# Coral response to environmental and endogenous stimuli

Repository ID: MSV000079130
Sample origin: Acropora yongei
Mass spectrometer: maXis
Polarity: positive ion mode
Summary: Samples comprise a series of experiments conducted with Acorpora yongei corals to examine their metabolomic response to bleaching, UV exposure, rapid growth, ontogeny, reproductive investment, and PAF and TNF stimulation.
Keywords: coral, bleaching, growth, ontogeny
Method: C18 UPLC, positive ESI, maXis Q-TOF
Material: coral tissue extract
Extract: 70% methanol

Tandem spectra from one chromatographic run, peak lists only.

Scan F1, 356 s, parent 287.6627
peakList <- data.frame(MZ = c(244.927, 104.107, 171.092, 105.074, 112.989, 224.908, 168.017, 212.922, 271.916, 193.195, 230.929, 215.976, 234.132, 150.918, 109.067, 217.133, 160.067, 165.027, 241.069, 228.916, 229.069, 252.938, 107.087, 235.133, 243.144, 179.146, 239.918, 284.924),
  height = c(1000, 965, 776, 762, 587, 581, 510, 461, 461, 455, 455, 448, 448, 441, 427, 427, 413, 413, 413, 406, 406, 406, 399, 399, 399, 392, 392, 392))

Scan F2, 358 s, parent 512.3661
peakList <- data.frame(MZ = c(104.109, 132.103, 360.864, 264.943, 366.792, 394.396, 123.121, 123.044, 282.918, 340.854, 175.148, 449.805, 160.090, 279.082, 107.968, 321.651, 332.938, 220.938, 296.189, 457.179, 308.917, 341.177, 327.888, 178.108, 248.915, 337.273, 427.116, 286.134),
  height = c(1000, 435, 176, 168, 163, 158, 153, 151, 151, 149, 146, 146, 144, 144, 141, 136, 136, 131, 131, 129, 124, 124, 119, 116, 116, 114, 114, 111))

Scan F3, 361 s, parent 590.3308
peakList <- data.frame(MZ = c(146.982, 531.253, 407.256, 385.274, 532.252, 386.276, 533.263, 133.100, 387.301, 105.111, 181.157, 146.105, 247.123, 407.334, 121.107, 367.864, 333.277, 383.879, 454.868, 398.180, 407.386, 531.163, 158.966, 225.168, 391.828, 527.767, 588.349, 590.322),
  height = c(1000, 830, 309, 306, 268, 220, 199, 136, 111, 86, 86, 83, 82, 82, 80, 78, 77, 75, 73, 69, 69, 67, 66, 66, 66, 66, 66, 66))

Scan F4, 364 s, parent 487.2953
peakList <- data.frame(MZ = c(487.288, 210.088, 324.094, 191.961, 263.138, 341.140, 364.847, 389.204, 184.079, 298.870, 312.343, 300.889, 165.158, 403.882, 261.012, 423.373, 440.166, 449.109, 276.882, 150.008, 265.831, 314.101, 382.834, 349.279, 309.865, 435.826, 296.902, 417.156),
  height = c(1000, 85, 81, 79, 76, 76, 76, 76, 75, 74, 72, 71, 70, 70, 67, 67, 67, 66, 65, 63, 63, 63, 58, 56, 53, 53, 52, 52))

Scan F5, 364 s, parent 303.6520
peakList <- data.frame(MZ = c(184.074, 212.236, 104.107, 136.933, 162.946, 240.100, 112.991, 210.968, 185.074, 167.045, 125.000, 91.056, 192.958, 232.106, 240.027, 208.006, 213.237, 241.100, 154.942, 181.025, 118.921, 166.062, 202.049, 222.886, 258.898, 117.070, 180.953, 242.908),
  height = c(1000, 867, 544, 329, 295, 249, 226, 201, 189, 176, 174, 173, 171, 165, 150, 147, 147, 147, 133, 125, 118, 111, 109, 108, 106, 105, 102, 99))

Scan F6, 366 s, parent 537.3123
peakList <- data.frame(MZ = c(104.110, 132.103, 410.909, 267.212, 464.047, 132.122, 145.106, 428.384, 426.126, 447.184, 389.283, 162.019, 352.926, 263.145, 457.439, 205.036, 317.184, 422.887, 188.926, 298.918, 234.993, 362.907, 281.100, 465.201, 357.069, 363.931, 408.885, 471.831),
  height = c(1000, 360, 360, 340, 340, 330, 300, 295, 290, 285, 280, 265, 260, 230, 230, 225, 220, 220, 215, 215, 210, 210, 205, 200, 195, 185, 185, 185))

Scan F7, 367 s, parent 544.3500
peakList <- data.frame(MZ = c(184.074, 104.110, 395.485, 339.878, 106.109, 395.979, 107.087, 386.469, 167.074, 442.470, 451.976, 158.974, 483.249, 439.265, 452.033, 145.108, 525.122, 526.766, 226.951, 382.224, 258.114, 402.811, 141.146, 287.095, 451.478, 428.867, 526.331, 358.142),
  height = c(1000, 273, 235, 133, 131, 131, 127, 120, 118, 116, 110, 108, 106, 102, 102, 99, 97, 97, 95, 95, 93, 93, 91, 91, 87, 85, 85, 82))

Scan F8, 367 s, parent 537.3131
peakList <- data.frame(MZ = c(104.109, 369.121, 368.853, 396.878, 533.010, 180.031, 443.664, 159.119, 414.207, 132.106, 215.149, 225.099, 421.795, 146.979, 170.027, 144.043, 234.895, 105.115, 308.861, 395.068, 466.834, 257.220, 134.992, 378.358, 240.106, 465.210, 483.321, 535.572),
  height = c(1000, 581, 515, 471, 441, 434, 412, 404, 397, 390, 390, 390, 390, 382, 382, 368, 368, 360, 346, 346, 346, 323, 316, 309, 302, 302, 302, 302))

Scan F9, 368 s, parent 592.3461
peakList <- data.frame(MZ = c(146.983, 533.263, 387.290, 409.269, 534.269, 104.106, 410.274, 532.245, 531.248, 427.836, 388.292, 177.008, 221.021, 305.815, 572.455, 91.054, 135.119, 184.083, 412.657, 535.287, 590.266, 589.314, 147.104, 119.091, 133.102, 429.814, 176.989, 164.992),
  height = c(1000, 675, 478, 348, 263, 222, 144, 144, 142, 106, 104, 101, 100, 100, 96, 95, 93, 93, 89, 89, 89, 87, 84, 83, 83, 83, 81, 80))

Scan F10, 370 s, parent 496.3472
peakList <- data.frame(MZ = c(184.075, 207.102, 313.290, 131.087, 310.956, 334.047, 343.825, 332.887, 257.238, 335.257, 414.028, 293.060, 463.315, 328.819, 124.997, 403.834, 271.993, 323.986, 115.048, 204.891, 406.201, 180.999, 276.058, 247.191, 415.353, 462.783, 258.072, 308.168),
  height = c(1000, 162, 147, 129, 129, 123, 117, 115, 114, 110, 108, 94, 94, 92, 90, 90, 88, 88, 86, 86, 80, 76, 74, 72, 72, 72, 70, 68))

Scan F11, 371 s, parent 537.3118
peakList <- data.frame(MZ = c(104.107, 132.103, 419.048, 461.328, 479.238, 342.889, 264.956, 396.846, 365.242, 433.254, 440.880, 366.056, 239.064, 110.105, 344.002, 432.819, 266.897, 133.105, 141.033, 353.079, 454.260, 197.137, 252.141, 357.144, 477.284, 422.821, 535.301, 471.251),
  height = c(1000, 535, 517, 483, 414, 339, 328, 322, 316, 310, 310, 305, 293, 276, 276, 276, 259, 253, 253, 253, 253, 247, 247, 247, 247, 230, 230, 218))

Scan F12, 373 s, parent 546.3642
peakList <- data.frame(MZ = c(184.074, 185.077, 147.117, 104.108, 157.110, 544.808, 311.177, 438.202, 125.000, 98.986, 305.175, 458.290, 480.315, 406.823, 314.277, 363.290, 416.201, 145.101, 414.838, 529.230, 258.110, 219.202, 367.200, 466.829, 431.863, 502.817, 479.212, 543.318),
  height = c(1000, 209, 109, 106, 100, 100, 99, 97, 93, 92, 92, 92, 92, 85, 83, 81, 81, 80, 80, 80, 78, 76, 71, 71, 69, 67, 66, 66))

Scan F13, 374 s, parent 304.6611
peakList <- data.frame(MZ = c(184.074, 192.960, 104.107, 266.114, 136.931, 240.099, 264.098, 210.969, 162.945, 193.926, 208.005, 112.992, 132.034, 256.948, 167.044, 221.924, 211.064, 236.983, 263.912, 181.031, 116.055, 117.969, 251.077, 269.925, 139.031, 296.154, 161.146, 198.965),
  height = c(1000, 621, 605, 593, 316, 289, 286, 277, 268, 262, 259, 256, 220, 208, 205, 205, 202, 199, 196, 193, 190, 187, 187, 187, 181, 181, 178, 178))

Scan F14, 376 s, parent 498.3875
peakList <- data.frame(MZ = c(236.150, 184.073, 237.153, 104.108, 162.116, 480.365, 238.154, 481.374, 105.110),
  height = c(1000, 461, 222, 154, 92, 79, 58, 52, 44))

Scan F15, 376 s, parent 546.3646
peakList <- data.frame(MZ = c(184.074, 104.108, 457.295, 458.299, 529.357, 546.360, 146.984, 528.342, 327.039, 201.114, 143.957, 363.294, 394.447, 442.947, 339.288, 141.094, 186.077, 434.083, 105.111, 124.996, 149.093, 145.096, 412.855, 501.381, 354.835, 544.414, 304.209, 98.976),
  height = c(1000, 223, 150, 103, 103, 101, 86, 78, 74, 71, 66, 64, 63, 62, 61, 58, 58, 57, 56, 56, 56, 55, 55, 54, 53, 53, 52, 51))

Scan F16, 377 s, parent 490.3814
peakList <- data.frame(MZ = c(490.377, 104.108, 361.873, 99.052, 276.885, 321.106, 123.117, 384.819, 178.119, 215.120, 296.895, 257.002, 386.840, 272.883, 129.054, 195.006, 487.328, 105.107, 222.123, 351.264, 356.836, 488.330, 132.102, 482.853, 265.196, 313.266, 353.872, 370.131),
  height = c(1000, 749, 309, 234, 213, 210, 203, 199, 196, 189, 182, 175, 175, 172, 168, 168, 168, 165, 165, 165, 165, 165, 161, 161, 158, 158, 158, 158))

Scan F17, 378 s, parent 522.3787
peakList <- data.frame(MZ = c(184.074, 236.150, 522.378, 124.999, 504.365, 433.290, 237.154, 453.233, 312.220, 457.975, 505.373, 397.850, 144.104),
  height = c(1000, 402, 231, 91, 81, 77, 68, 48, 48, 48, 45, 44, 40))

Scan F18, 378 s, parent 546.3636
peakList <- data.frame(MZ = c(184.075, 339.285, 457.290, 104.110, 146.982, 458.307, 529.334, 485.259, 107.089, 370.839, 441.295, 368.841, 229.959, 262.987, 424.804, 428.174, 267.082, 145.101, 485.204, 500.267, 376.305, 411.242, 528.369, 500.232, 227.179, 444.121, 273.110, 486.195),
  height = c(1000, 403, 399, 343, 305, 299, 286, 267, 223, 217, 204, 189, 186, 182, 182, 179, 173, 167, 167, 167, 160, 160, 157, 154, 151, 151, 148, 148))

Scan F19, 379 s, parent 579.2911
peakList <- data.frame(MZ = c(353.267, 354.270, 341.050, 249.008, 230.999, 519.260, 212.991, 414.275, 269.024, 323.053, 425.287, 579.286, 356.235, 534.085, 116.045, 499.094, 433.205, 464.082, 365.204, 283.012, 322.227, 346.929, 423.259, 494.790, 432.249, 469.262, 484.157, 133.029),
  height = c(1000, 485, 285, 217, 213, 117, 115, 113, 112, 112, 101, 100, 94, 93, 89, 89, 88, 88, 86, 84, 84, 84, 84, 84, 82, 82, 82, 81))

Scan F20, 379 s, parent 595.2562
peakList <- data.frame(MZ = c(595.252, 264.966, 375.034, 357.024, 300.991, 313.210, 497.120, 485.792, 577.241, 445.263, 282.980, 179.980, 124.992, 184.064, 201.004, 387.252, 362.108, 127.971, 180.951, 281.181, 388.245, 560.222, 295.189, 509.233, 415.913, 283.160, 332.215, 442.273),
  height = c(1000, 356, 328, 297, 263, 263, 198, 195, 192, 189, 181, 175, 172, 169, 167, 167, 164, 161, 158, 155, 155, 155, 153, 150, 147, 144, 144, 144))

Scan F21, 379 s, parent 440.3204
peakList <- data.frame(MZ = c(266.284, 284.299, 267.291, 285.293, 104.112, 124.017, 220.060, 332.851, 278.112, 230.917, 328.076, 379.199, 127.146, 148.959, 423.226, 388.153, 336.821, 268.287, 416.177, 155.019, 111.118, 356.810, 419.163, 142.027, 395.100, 98.986, 372.873, 390.859),
  height = c(1000, 406, 238, 221, 175, 173, 173, 158, 153, 150, 143, 140, 135, 135, 135, 133, 125, 123, 123, 120, 118, 118, 118, 115, 110, 108, 108, 108))

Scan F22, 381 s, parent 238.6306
peakList <- data.frame(MZ = c(136.932, 118.921, 154.942, 172.955, 210.972, 176.967, 151.922, 194.971, 230.998, 102.930, 162.947, 175.951, 192.958, 211.970, 142.985, 174.944, 164.958, 225.945, 231.086, 146.951, 195.103, 193.968),
  height = c(1000, 638, 449, 152, 91, 76, 69, 68, 67, 66, 60, 60, 53, 53, 48, 48, 43, 43, 43, 42, 42, 40))

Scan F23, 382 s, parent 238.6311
peakList <- data.frame(MZ = c(136.932, 118.923, 154.942, 180.954, 164.953, 174.949, 210.969, 172.956, 174.914, 231.007, 119.033, 120.953, 105.077, 137.137, 192.960, 146.951, 102.928, 176.967, 195.985, 107.085, 156.953, 130.055, 161.958, 167.069, 190.967, 193.907, 183.913, 187.948),
  height = c(1000, 380, 307, 153, 144, 129, 118, 108, 91, 87, 85, 81, 79, 72, 71, 67, 65, 65, 62, 61, 61, 60, 60, 60, 60, 60, 59, 58))

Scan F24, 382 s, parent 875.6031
peakList <- data.frame(MZ = c(438.299, 439.299, 284.297, 420.285, 440.295, 751.289, 418.278, 563.311),
  height = c(1000, 259, 117, 87, 79, 48, 43, 43))

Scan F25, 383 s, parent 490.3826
peakList <- data.frame(MZ = c(104.109, 132.104, 105.112, 133.109),
  height = c(1000, 479, 86, 70))

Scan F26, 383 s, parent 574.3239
peakList <- data.frame(MZ = c(389.306, 184.075, 390.308, 119.088, 133.103, 185.078, 95.086, 297.257, 121.103, 391.311, 149.130, 163.149, 191.179, 554.354, 93.071),
  height = c(1000, 380, 358, 99, 88, 83, 80, 70, 62, 62, 49, 49, 45, 44, 43))

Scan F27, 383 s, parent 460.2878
peakList <- data.frame(MZ = c(417.238, 176.994, 418.242, 195.007, 120.969, 267.290, 337.267, 188.044, 146.000, 381.100, 426.829, 296.929, 178.991, 436.026, 177.172, 370.885, 276.856, 312.917, 419.242, 416.205, 263.230, 425.432, 326.830, 399.235, 400.235, 433.851, 234.908, 433.201),
  height = c(1000, 643, 209, 180, 170, 119, 119, 99, 95, 82, 80, 76, 75, 75, 73, 73, 71, 71, 71, 70, 67, 67, 64, 63, 63, 63, 62, 62))

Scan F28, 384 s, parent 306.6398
peakList <- data.frame(MZ = c(136.933, 184.076, 240.105, 210.969, 125.001, 211.962, 192.959, 174.950, 195.970, 246.054, 285.996, 229.981, 261.123, 226.019, 147.044, 203.918, 189.022, 162.949, 185.080, 123.121, 191.049, 261.170, 146.102, 129.069, 207.053, 270.158, 158.933, 217.191),
  height = c(1000, 604, 538, 493, 297, 282, 276, 249, 198, 198, 192, 182, 176, 172, 149, 143, 135, 133, 133, 129, 129, 129, 127, 125, 123, 123, 119, 117))

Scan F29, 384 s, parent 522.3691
peakList <- data.frame(MZ = c(184.075, 104.108, 433.292, 434.295, 236.149, 451.216, 504.382, 433.206, 161.964, 258.106, 415.183, 185.078, 522.373, 494.263, 452.220, 504.332, 435.297, 235.999, 476.248, 505.360, 308.162, 417.304, 478.253, 209.083, 105.107, 136.929, 181.020, 254.015),
  height = c(1000, 291, 288, 260, 258, 258, 193, 188, 182, 164, 156, 144, 123, 119, 111, 106, 100, 99, 99, 98, 86, 82, 81, 75, 71, 71, 69, 69))

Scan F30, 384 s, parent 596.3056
peakList <- data.frame(MZ = c(207.999, 389.306, 146.982, 535.277, 536.288, 282.980, 390.306, 120.967, 594.348, 264.965, 95.083, 110.021, 370.219, 357.020, 300.999, 491.255, 509.266, 411.293, 473.687, 474.330, 206.964, 467.204, 211.021, 525.243, 246.957, 297.200, 577.233, 209.001),
  height = c(1000, 746, 422, 361, 246, 232, 228, 200, 158, 146, 135, 135, 122, 115, 108, 101, 101, 95, 95, 95, 92, 91, 88, 86, 85, 85, 80, 77))

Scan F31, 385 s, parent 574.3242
peakList <- data.frame(MZ = c(184.075, 389.305, 185.077, 390.308, 125.002),
  height = c(1000, 296, 128, 102, 42))

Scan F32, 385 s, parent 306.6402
peakList <- data.frame(MZ = c(136.931, 184.074, 240.102, 181.033, 166.067, 185.132, 192.961, 210.969, 256.977, 241.115, 121.105, 239.083, 88.956, 254.920, 296.062, 127.966, 112.017, 175.080, 303.041, 104.110, 221.076, 267.115, 135.930, 136.125, 154.948, 169.128, 180.959, 213.979),
  height = c(1000, 962, 774, 656, 548, 495, 484, 436, 393, 365, 360, 360, 355, 344, 344, 339, 333, 333, 333, 328, 328, 328, 323, 323, 323, 317, 317, 317))

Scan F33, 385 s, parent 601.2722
peakList <- data.frame(MZ = c(601.264, 217.127, 599.233, 361.010, 283.003, 389.137, 373.248, 198.972, 390.300, 352.791, 197.029, 228.952, 354.266, 376.954, 268.989, 424.812, 252.973, 161.096, 223.061, 338.210, 525.217, 438.827, 424.193, 239.243, 264.050, 321.209, 302.213, 208.968),
  height = c(1000, 58, 58, 55, 52, 51, 49, 47, 47, 45, 44, 42, 42, 42, 41, 41, 41, 40, 40, 40, 40, 39, 38, 38, 36, 36, 35, 35))

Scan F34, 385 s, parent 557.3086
peakList <- data.frame(MZ = c(313.276, 239.236, 240.239, 314.278, 95.086, 137.134, 123.115, 193.013, 121.102, 257.244, 258.256, 331.915, 491.167, 239.273, 337.226, 98.109, 127.041, 166.167, 387.322, 109.099, 184.072, 221.229, 315.284, 331.278, 357.147, 480.355, 125.132, 146.984),
  height = c(1000, 896, 358, 341, 254, 251, 231, 184, 179, 174, 174, 167, 167, 164, 162, 157, 154, 152, 152, 149, 147, 147, 147, 147, 147, 144, 142, 142))

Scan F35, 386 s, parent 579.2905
peakList <- data.frame(MZ = c(353.267, 249.007, 354.267, 395.276, 391.319, 230.992, 133.095, 390.304, 227.119, 300.993, 476.250, 105.070, 195.003, 481.319, 373.904, 389.298, 131.083, 341.047, 464.849, 124.121, 570.095, 115.039, 396.859, 288.918, 350.153, 478.167, 133.029, 396.283),
  height = c(1000, 256, 233, 195, 172, 165, 143, 129, 118, 118, 111, 109, 108, 108, 104, 104, 99, 99, 99, 97, 95, 93, 93, 91, 91, 91, 88, 88))

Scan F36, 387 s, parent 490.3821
peakList <- data.frame(MZ = c(490.376, 104.107, 132.102, 488.357, 379.373, 401.159, 236.977, 372.842, 378.211, 467.741, 438.177, 105.115, 136.971, 368.834, 234.916, 383.103, 434.826, 429.291, 240.918, 304.834, 353.124, 109.101, 311.212, 312.882, 252.138, 415.828, 427.252, 355.311),
  height = c(1000, 871, 469, 219, 210, 201, 195, 183, 180, 180, 177, 174, 165, 162, 150, 150, 147, 141, 138, 132, 132, 129, 126, 126, 123, 120, 120, 117))

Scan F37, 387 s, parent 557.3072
peakList <- data.frame(MZ = c(313.273, 239.244, 314.279, 221.228, 123.118, 139.145, 275.258, 97.104, 362.937, 108.095, 478.812, 95.085, 151.072, 396.834, 96.997, 379.791, 111.122, 315.280, 387.292, 344.871, 289.213, 388.847, 442.750, 151.148, 201.171, 257.251, 258.253, 549.258),
  height = c(1000, 417, 250, 202, 176, 157, 157, 154, 149, 146, 146, 144, 138, 138, 136, 136, 130, 130, 130, 128, 125, 125, 122, 120, 120, 114, 114, 114))

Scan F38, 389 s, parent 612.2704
peakList <- data.frame(MZ = c(507.218, 525.230, 508.226, 526.236, 516.221, 371.221, 444.176, 507.714, 506.772, 547.206, 272.039, 384.929, 593.322, 535.286, 372.229, 509.228, 504.291, 389.240, 223.966, 516.729, 322.238, 193.090, 276.201, 350.087, 529.125, 135.119, 176.992, 104.106),
  height = c(1000, 694, 374, 190, 76, 74, 73, 70, 67, 65, 64, 61, 61, 59, 58, 58, 56, 55, 54, 54, 52, 51, 50, 50, 50, 49, 49, 48))

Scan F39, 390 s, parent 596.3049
peakList <- data.frame(MZ = c(509.262, 535.279, 208.000, 491.251, 389.305, 536.284, 510.269, 596.297, 429.297, 189.991, 176.996, 104.108, 195.015, 411.282, 492.258, 120.966, 525.227, 133.100, 491.097, 119.087, 390.308, 430.300, 431.312, 516.607, 110.022, 371.657, 290.888, 117.074),
  height = c(1000, 577, 450, 418, 354, 349, 315, 270, 222, 197, 139, 125, 124, 124, 123, 121, 121, 104, 86, 75, 75, 73, 73, 71, 70, 70, 67, 66))

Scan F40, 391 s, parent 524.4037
peakList <- data.frame(MZ = c(236.148, 461.287, 277.986, 520.786, 184.079, 337.165, 71.027, 456.215, 394.721, 162.116, 381.027, 508.223, 506.392, 210.972, 388.843, 496.386, 322.863, 340.282, 195.090, 433.197, 350.959, 426.875, 334.251, 339.288, 406.904, 478.103, 239.157, 459.233),
  height = c(1000, 107, 94, 94, 92, 92, 89, 89, 82, 76, 76, 76, 73, 72, 72, 70, 69, 69, 66, 66, 63, 63, 60, 59, 59, 59, 57, 56))

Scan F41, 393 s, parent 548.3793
peakList <- data.frame(MZ = c(184.075, 104.108, 105.112, 185.078, 530.367, 408.857, 365.306, 258.106, 115.961, 124.999, 106.113, 532.373, 224.070, 495.698, 400.207, 546.277, 486.814, 339.181, 333.164, 375.040, 105.075, 109.101, 331.027, 367.306, 531.380, 371.223, 417.262, 395.931),
  height = c(1000, 361, 93, 93, 78, 76, 71, 63, 62, 57, 55, 55, 54, 54, 52, 52, 50, 48, 46, 46, 45, 45, 45, 45, 45, 43, 43, 41))

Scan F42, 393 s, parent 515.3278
peakList <- data.frame(MZ = c(396.830, 259.083, 104.110, 122.065, 414.867, 203.058, 132.108, 255.235, 355.266, 469.163, 181.093, 232.929, 344.893, 376.892, 353.259, 513.301, 186.048, 243.137, 335.835, 373.823, 450.827, 293.057, 449.210, 395.151, 513.422, 495.365, 253.933, 384.835),
  height = c(1000, 933, 919, 865, 798, 730, 703, 690, 690, 676, 635, 635, 608, 608, 595, 568, 554, 541, 541, 527, 527, 514, 500, 473, 473, 459, 446, 446))

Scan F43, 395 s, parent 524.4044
peakList <- data.frame(MZ = c(236.151, 506.384, 507.390, 238.147, 508.401, 237.155, 507.433, 419.318, 203.185, 476.237, 307.069, 364.854, 370.820, 504.796, 109.107, 144.103, 420.863, 395.840, 413.268, 415.256, 300.358, 305.223, 176.146, 175.154, 153.033, 358.880, 387.302, 301.145),
  height = c(1000, 476, 173, 148, 132, 111, 105, 89, 87, 87, 81, 80, 80, 78, 77, 77, 77, 74, 74, 74, 71, 71, 70, 68, 67, 67, 67, 65))

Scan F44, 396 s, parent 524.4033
peakList <- data.frame(MZ = c(236.150, 524.397, 506.398, 237.154, 144.105, 396.842, 365.094, 388.145, 303.214, 412.305, 421.149, 418.307, 117.072, 284.910, 413.251, 507.378, 373.304, 454.184, 405.852, 258.885, 407.124, 438.819, 238.146, 293.210, 330.919, 420.835, 219.067, 281.167),
  height = c(1000, 978, 324, 246, 206, 156, 151, 148, 141, 141, 141, 138, 133, 133, 131, 131, 126, 123, 121, 118, 118, 116, 113, 113, 113, 111, 106, 106))

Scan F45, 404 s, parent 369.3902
peakList <- data.frame(MZ = c(324.325, 325.329, 311.900, 327.895, 275.252, 216.924, 309.011, 241.854, 322.308, 128.036, 321.134, 192.913, 283.142, 259.122, 222.909, 316.904, 133.100, 239.930, 121.010, 276.925, 280.303, 168.089, 288.891, 250.938, 274.856, 322.909, 267.273, 269.161),
  height = c(1000, 311, 158, 145, 125, 113, 113, 109, 109, 103, 103, 101, 101, 99, 95, 93, 89, 87, 85, 83, 81, 79, 79, 75, 71, 69, 67, 63))

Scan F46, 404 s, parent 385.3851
peakList <- data.frame(MZ = c(324.328, 325.328, 326.335, 257.950, 251.121, 142.081, 251.872, 383.298, 268.257, 332.898, 145.110, 99.083, 280.890, 109.107, 336.302),
  height = c(1000, 204, 121, 77, 55, 54, 54, 54, 45, 44, 43, 43, 43, 40, 40))

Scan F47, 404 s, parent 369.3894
peakList <- data.frame(MZ = c(324.325, 325.332, 231.885, 330.861, 324.367, 346.213, 343.903, 111.021, 185.048, 270.920, 281.083, 279.917, 326.060, 325.058, 140.917, 147.121, 315.892, 324.151, 196.920, 111.118, 145.103, 172.964, 279.880, 360.250, 323.027, 325.392, 180.122, 207.061),
  height = c(1000, 190, 128, 100, 97, 97, 95, 92, 92, 86, 83, 81, 81, 78, 75, 75, 75, 75, 74, 72, 72, 71, 71, 65, 62, 62, 57, 57))

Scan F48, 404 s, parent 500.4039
peakList <- data.frame(MZ = c(236.151, 482.384, 158.966, 339.294, 434.800, 497.817, 405.327, 185.080, 299.193, 351.159, 418.229, 497.285, 125.058, 366.845, 373.223, 371.152, 294.868, 348.955, 406.859, 484.384, 144.105, 260.874, 127.036, 390.811, 367.035, 386.914, 162.113, 323.216),
  height = c(1000, 271, 225, 222, 215, 211, 208, 197, 197, 190, 187, 187, 183, 183, 183, 180, 176, 176, 176, 166, 162, 162, 159, 159, 155, 151, 144, 144))

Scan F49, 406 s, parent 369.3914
peakList <- data.frame(MZ = c(324.327, 325.328, 239.131, 286.050, 272.886, 249.091, 276.164, 226.930, 270.934, 201.041, 270.973, 285.879, 352.874, 334.858, 322.895, 123.119, 369.390, 105.073, 256.958, 261.141, 326.331, 327.337, 219.848, 327.139, 268.280, 314.858, 267.258, 284.890),
  height = c(1000, 328, 166, 162, 147, 141, 139, 126, 126, 119, 117, 113, 113, 111, 109, 102, 96, 94, 94, 92, 90, 87, 85, 85, 81, 79, 75, 75))

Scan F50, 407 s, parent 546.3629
peakList <- data.frame(MZ = c(487.278, 104.109, 146.982, 488.283, 184.078, 489.293, 207.996, 341.300, 461.268, 121.067, 106.115, 189.994, 372.881, 83.970, 473.111, 185.081, 241.165, 246.160, 105.115, 164.994, 280.153, 195.012, 458.056, 157.038, 425.690, 479.143, 479.273, 491.061),
  height = c(1000, 458, 323, 312, 157, 156, 135, 129, 109, 94, 92, 92, 90, 87, 86, 83, 83, 79, 77, 77, 77, 76, 74, 72, 70, 70, 70, 69))

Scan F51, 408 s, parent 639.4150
peakList <- data.frame(MZ = c(543.773, 487.789, 116.036, 298.904, 556.831, 441.039, 573.417, 504.791, 188.125, 592.749, 605.120, 249.160, 295.210, 553.281, 170.110, 391.150, 156.091, 314.200, 323.206, 376.915, 410.295, 354.224, 619.193, 405.808, 550.355, 248.213, 552.280, 359.273),
  height = c(1000, 957, 928, 914, 886, 842, 814, 786, 757, 757, 757, 743, 686, 657, 629, 629, 600, 586, 586, 572, 572, 543, 543, 529, 529, 514, 514, 500))
